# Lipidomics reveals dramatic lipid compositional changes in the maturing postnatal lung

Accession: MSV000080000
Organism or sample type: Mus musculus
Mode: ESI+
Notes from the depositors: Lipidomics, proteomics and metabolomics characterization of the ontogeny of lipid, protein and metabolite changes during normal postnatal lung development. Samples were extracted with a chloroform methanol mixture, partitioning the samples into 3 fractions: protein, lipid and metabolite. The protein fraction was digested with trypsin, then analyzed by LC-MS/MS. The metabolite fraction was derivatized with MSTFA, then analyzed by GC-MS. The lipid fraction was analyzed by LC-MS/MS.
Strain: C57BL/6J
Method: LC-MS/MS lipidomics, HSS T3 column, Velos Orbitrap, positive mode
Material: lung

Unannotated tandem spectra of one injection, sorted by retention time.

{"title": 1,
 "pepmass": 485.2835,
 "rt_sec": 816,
 "peaks": {"104.1064": 409, "112.8998": 134, "133.0860": 144, "143.8880": 151, "166.1810": 128, "184.0723": 1000, "236.8736": 128, "266.0569": 143, "307.2680": 148, "366.1034": 150, "430.1496": 134, "440.0866": 143, "467.3002": 187}}

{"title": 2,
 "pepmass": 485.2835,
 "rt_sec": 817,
 "peaks": {"193.0511": 118, "298.2797": 175, "300.7322": 105, "347.3936": 115, "403.2929": 133, "412.4193": 159, "425.0092": 514, "426.1564": 142, "427.3611": 371, "440.4341": 554, "441.3835": 138, "449.4152": 125, "455.8083": 115, "457.4088": 77, "467.1116": 1000, "468.2616": 733, "476.1127": 161, "476.8049": 351}}

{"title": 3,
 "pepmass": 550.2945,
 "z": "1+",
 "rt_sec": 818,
 "peaks": {"240.2895": 64, "262.1321": 122, "321.9328": 132, "369.1296": 71, "379.8616": 56, "434.2790": 59, "473.0402": 47, "476.3169": 84, "477.1891": 113, "490.2419": 1000, "491.2546": 379, "492.1646": 58, "505.2732": 59, "506.3834": 86, "507.2574": 120, "508.3972": 54, "532.2845": 668, "533.3563": 132}}

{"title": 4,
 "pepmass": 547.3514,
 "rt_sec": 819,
 "peaks": {"321.3002": 35, "353.2250": 39, "371.2510": 36, "406.3679": 135, "444.1653": 136, "473.2308": 145, "475.4897": 220, "488.3467": 50, "489.2373": 71, "490.3513": 70, "503.0734": 43, "505.2495": 36, "512.2288": 38, "516.7623": 64, "529.3691": 161, "530.3809": 185, "538.3202": 1000, "539.0658": 554}}

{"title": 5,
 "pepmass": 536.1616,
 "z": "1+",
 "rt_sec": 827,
 "peaks": {"149.0438": 551, "167.0542": 208, "184.0722": 31, "221.0827": 108, "223.0620": 71, "225.0409": 82, "239.0931": 76, "281.0490": 507, "283.0277": 22, "299.0596": 1000, "326.9636": 36, "341.0161": 50, "344.9741": 345, "355.0667": 29, "359.0257": 125, "415.0338": 160}}

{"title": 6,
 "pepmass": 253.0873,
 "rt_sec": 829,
 "peaks": {"98.1221": 39, "138.0699": 290, "140.1240": 25, "155.1615": 25, "156.1441": 42, "169.0307": 28, "178.0564": 157, "193.1362": 101, "194.1294": 44, "195.1161": 111, "196.1367": 590, "197.1008": 60, "210.2366": 36, "210.9842": 277, "217.2545": 45, "221.2607": 48, "235.1463": 1000, "236.2156": 319}}

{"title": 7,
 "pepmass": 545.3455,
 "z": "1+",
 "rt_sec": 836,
 "peaks": {"183.9400": 1000, "185.1920": 181, "207.9843": 54, "284.2425": 78, "285.2552": 263, "443.2481": 104, "471.3079": 75, "472.3436": 140, "485.1354": 120, "486.4675": 89, "500.8743": 115, "502.0272": 103, "503.1277": 63, "515.3093": 59, "519.0116": 57, "527.3533": 980, "528.4025": 188, "536.9010": 106}}

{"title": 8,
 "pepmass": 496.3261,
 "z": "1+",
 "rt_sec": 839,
 "peaks": {"104.1065": 89, "184.0721": 1000, "185.0757": 322, "186.0764": 251, "478.3192": 29}}

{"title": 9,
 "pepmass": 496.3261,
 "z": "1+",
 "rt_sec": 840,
 "peaks": {"183.9778": 646, "185.0085": 227, "186.0057": 234, "451.3609": 26, "476.3374": 42, "478.3141": 1000, "479.3260": 105}}

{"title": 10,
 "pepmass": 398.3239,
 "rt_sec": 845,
 "peaks": {"85.0084": 114, "144.0785": 24, "157.0658": 41, "198.9842": 35, "219.2012": 105, "237.1641": 201, "241.0390": 50, "255.1177": 123, "269.1368": 132, "283.0934": 114, "297.2010": 74, "299.0934": 347, "338.3736": 30, "339.2208": 1000, "340.1291": 88, "353.1672": 27, "380.2660": 57, "381.2658": 39}}

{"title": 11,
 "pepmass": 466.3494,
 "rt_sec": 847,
 "peaks": {"145.0451": 152, "163.0443": 162, "177.1221": 228, "245.1740": 346, "253.2178": 227, "269.1079": 244, "305.2795": 154, "389.2449": 307, "400.2322": 152, "403.3196": 266, "406.1039": 351, "407.1802": 587, "408.3057": 218, "421.3275": 494, "423.0017": 258, "448.1681": 1000, "449.2155": 903, "457.3588": 152}}

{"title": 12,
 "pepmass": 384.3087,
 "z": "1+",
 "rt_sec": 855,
 "peaks": {"103.0418": 345, "175.0823": 294, "184.0677": 172, "192.0563": 64, "227.1369": 1000, "271.1354": 326, "272.1812": 654, "296.2464": 64, "313.3312": 208, "324.0858": 223, "325.3043": 310, "326.7291": 92, "337.2751": 233, "339.3215": 575, "342.1666": 53, "366.1966": 398, "367.2702": 559, "384.3101": 193}}

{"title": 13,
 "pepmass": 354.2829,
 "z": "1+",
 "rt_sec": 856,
 "peaks": {"103.0160": 1000, "175.0776": 716, "255.1151": 25, "266.8942": 48, "281.2411": 20, "309.2054": 23, "336.2616": 82, "337.2354": 407}}

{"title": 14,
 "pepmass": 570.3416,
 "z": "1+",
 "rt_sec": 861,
 "peaks": {"104.1065": 25, "124.9990": 29, "184.0721": 1000, "185.0756": 341, "186.0763": 200, "552.3310": 23}}

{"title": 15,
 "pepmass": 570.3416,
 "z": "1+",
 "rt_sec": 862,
 "peaks": {"183.9545": 656, "184.9617": 240, "185.9599": 130, "550.3228": 25, "552.3201": 1000, "553.2843": 71}}

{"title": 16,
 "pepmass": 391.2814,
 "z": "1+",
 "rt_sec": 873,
 "peaks": {"71.0614": 152, "113.0354": 287, "148.9382": 1000, "167.0045": 172, "261.1496": 172, "279.1094": 727, "331.1672": 42, "373.1889": 82, "374.2098": 55}}

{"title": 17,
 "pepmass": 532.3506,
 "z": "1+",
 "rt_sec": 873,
 "peaks": {"104.1065": 48, "133.0850": 37, "146.9807": 52, "165.0897": 22, "184.0721": 73, "277.2142": 32, "319.1080": 37, "375.1694": 1000, "417.1689": 37, "431.2313": 777, "476.2427": 36, "487.2934": 256, "532.3525": 42}}

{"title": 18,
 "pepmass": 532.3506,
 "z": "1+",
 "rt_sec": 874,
 "peaks": {"375.1237": 25, "408.3067": 35, "431.2241": 224, "473.2167": 42, "476.2550": 24, "487.2842": 1000, "488.3659": 21, "514.3994": 30, "515.3400": 128}}

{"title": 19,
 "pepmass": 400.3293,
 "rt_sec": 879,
 "peaks": {"85.0910": 102, "198.9955": 127, "200.0571": 91, "237.2023": 85, "239.2791": 131, "256.2729": 138, "257.1426": 117, "271.2365": 77, "274.2182": 63, "298.2873": 68, "299.1340": 464, "300.1968": 943, "340.1439": 289, "341.2102": 1000, "355.2369": 208, "365.2149": 88, "382.2169": 246, "383.3524": 409}}

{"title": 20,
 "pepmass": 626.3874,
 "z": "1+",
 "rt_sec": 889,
 "peaks": {"183.9966": 39, "339.1783": 22, "509.9164": 42, "523.3323": 64, "565.2184": 106, "566.3302": 1000, "567.2884": 146, "568.3594": 205, "574.1308": 44, "581.6978": 29, "583.1650": 49, "590.0287": 45, "594.3933": 35, "596.8887": 29, "604.2822": 37, "608.2733": 172, "609.3904": 91, "614.4300": 35}}

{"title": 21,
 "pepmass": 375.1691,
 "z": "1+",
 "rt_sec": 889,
 "peaks": {"263.0450": 484, "319.1071": 1000, "375.1696": 504}}

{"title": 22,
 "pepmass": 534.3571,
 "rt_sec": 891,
 "peaks": {"432.2211": 102, "433.1721": 212, "475.1854": 80, "488.2354": 173, "489.2417": 1000, "489.9016": 31}}

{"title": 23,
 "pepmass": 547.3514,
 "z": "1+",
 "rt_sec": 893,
 "peaks": {"104.1065": 77, "105.1094": 24, "124.9992": 62, "126.0019": 21, "184.0720": 1000, "185.0757": 457, "186.0763": 592, "187.0798": 103}}

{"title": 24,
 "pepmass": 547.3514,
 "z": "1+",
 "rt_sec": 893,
 "peaks": {"164.0383": 31, "184.0029": 380, "185.0697": 203, "186.0401": 233, "187.0177": 64, "406.4639": 47, "407.2910": 61, "425.2296": 74, "487.2372": 118, "488.2057": 26, "489.2974": 23, "505.2326": 1000, "506.0419": 28, "516.5768": 21, "525.4280": 60, "527.4086": 59, "529.3351": 768, "530.4164": 259}}

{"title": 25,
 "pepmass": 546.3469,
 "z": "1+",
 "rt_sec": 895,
 "peaks": {"104.1065": 32, "124.9988": 25, "184.0720": 1000, "185.0756": 345, "186.0763": 226, "528.3306": 23}}

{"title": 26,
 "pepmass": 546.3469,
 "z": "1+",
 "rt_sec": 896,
 "peaks": {"184.0115": 687, "185.0007": 303, "185.9812": 168, "405.2314": 25, "526.3732": 32, "527.3582": 90, "528.3051": 1000, "529.4105": 126}}

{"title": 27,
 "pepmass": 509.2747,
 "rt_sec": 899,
 "peaks": {"124.9761": 52, "184.0134": 1000, "361.2462": 250, "363.1498": 343, "432.2924": 35, "435.2978": 38, "449.2011": 137, "450.1563": 138, "451.3762": 57, "453.2362": 234, "454.1446": 33, "466.2625": 68, "473.9285": 34, "478.9938": 72, "490.4711": 61, "491.3687": 244, "492.2578": 664, "501.1433": 37}}

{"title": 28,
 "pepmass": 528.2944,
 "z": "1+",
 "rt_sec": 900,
 "peaks": {"385.2254": 209, "386.2290": 190, "387.2149": 1000, "387.9693": 28, "510.2786": 130}}

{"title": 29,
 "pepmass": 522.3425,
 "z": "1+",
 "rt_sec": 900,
 "peaks": {"104.1065": 42, "124.9988": 22, "184.0720": 1000, "185.0756": 381, "186.0763": 285, "504.3321": 27}}

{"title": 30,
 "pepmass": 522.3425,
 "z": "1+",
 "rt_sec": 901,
 "peaks": {"184.0206": 759, "185.0288": 335, "186.0211": 221, "502.3602": 39, "503.4167": 23, "504.3405": 1000, "505.2046": 27}}
